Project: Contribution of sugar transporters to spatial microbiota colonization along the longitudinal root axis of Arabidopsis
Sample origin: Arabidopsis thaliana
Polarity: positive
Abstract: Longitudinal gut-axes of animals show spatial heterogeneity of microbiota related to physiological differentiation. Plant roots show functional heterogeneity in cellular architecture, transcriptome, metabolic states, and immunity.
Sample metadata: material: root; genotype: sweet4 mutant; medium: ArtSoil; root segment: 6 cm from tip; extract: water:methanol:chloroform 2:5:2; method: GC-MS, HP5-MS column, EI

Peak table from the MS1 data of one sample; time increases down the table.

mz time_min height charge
245.1 19.04 4.6e3 1
183.0 19.04 3.8e3 -
257.1 19.04 3.7e3 1
219.1 19.04 3.7e3 1
155.0 19.04 3.2e3 -
229.0 19.04 2.8e3 -
83.0 19.04 2.3e3 -
232.1 19.04 2.2e3 -
320.1 19.04 2.1e3 -
383.4 19.04 4.6e3 1
116.0 19.06 2.8e3 -
161.0 19.06 2.0e3 -
243.1 19.10 4.0e3 -
289.1 19.10 3.6e3 1
100.0 19.10 2.7e3 -
84.0 19.10 2.4e3 -
96.0 19.10 2.1e3 -
361.2 19.11 1.6e4 1
172.1 19.11 1.0e4 1
169.0 19.11 4.8e3 1
271.1 19.11 4.7e3 -
200.1 19.11 3.4e3 -
319.1 19.11 2.5e3 1
331.1 19.11 1.8e3 -
401.0 19.13 1.9e3 1
221.1 19.13 1.7e4 1
281.0 19.13 1.7e4 1
295.1 19.13 5.0e3 1
503.1 19.13 4.9e3 -
341.0 19.13 4.6e3 1
267.0 19.13 2.9e3 1
504.1 19.13 2.8e3 -
326.9 19.13 2.3e3 -
369.1 19.13 2.1e3 1
429.1 19.13 9.3e3 1
431.1 19.13 3.3e3 1
415.0 19.13 2.5e3 1
217.1 19.26 1.1e4 -
205.0 19.26 2.8e3 -
175.0 19.26 2.1e3 -
305.1 19.26 1.9e3 -
204.0 19.26 9.4e3 -
361.1 19.28 2.2e3 -
183.0 19.28 1.9e3 -
331.1 19.28 1.9e3 1
219.0 19.28 1.8e3 -
371.3 19.34 6.7e3 1
267.0 19.46 2.6e3 1
361.1 19.46 4.4e3 1
218.1 19.51 7.2e3 -
232.1 19.51 5.0e3 -
221.0 19.51 4.3e3 -
219.0 19.51 2.6e3 -
345.2 19.51 2.5e3 -
295.0 19.51 2.2e3 -
355.1 19.51 2.2e3 -
369.1 19.51 2.0e3 -
246.1 19.51 5.8e3 -
128.0 19.51 2.7e3 -
373.2 19.51 2.1e3 -
273.0 19.51 2.0e3 -
142.0 19.51 1.9e3 -
247.0 19.51 1.9e3 -
70.0 19.51 1.8e3 -
397.3 19.58 6.0e3 1
132.0 19.58 4.2e3 -
117.0 19.59 6.7e3 -
145.0 19.59 3.2e3 -
361.1 19.59 2.9e3 1
129.0 19.64 9.9e3 -
204.1 19.67 8.0e3 -
227.0 19.76 2.1e3 1
201.1 19.77 2.2e3 -
129.0 19.77 1.1e4 -
111.0 19.96 5.8e3 -
88.0 19.96 4.3e3 -
182.1 19.96 3.5e3 -
481.2 19.96 3.5e3 -
125.0 19.96 3.0e3 -
160.0 19.96 2.7e3 -
195.0 19.96 2.3e3 -
163.1 19.96 1.7e4 1
142.1 19.96 1.7e4 -
199.1 19.96 1.7e4 1
177.0 19.96 1.7e4 1
113.0 19.96 1.6e4 -
175.0 19.96 1.6e4 1
102.1 19.96 1.5e4 -
81.0 19.96 1.5e4 -
303.1 19.96 1.4e4 -
141.0 19.96 1.4e4 -
116.0 19.96 1.4e4 -
201.1 19.96 1.4e4 -
255.1 19.96 1.3e4 -
109.0 19.96 1.3e4 -
115.0 19.96 1.2e4 -
156.1 19.96 1.1e4 -
202.1 19.96 1.0e4 -
153.0 19.96 1.0e4 -
265.1 19.96 1.0e4 1
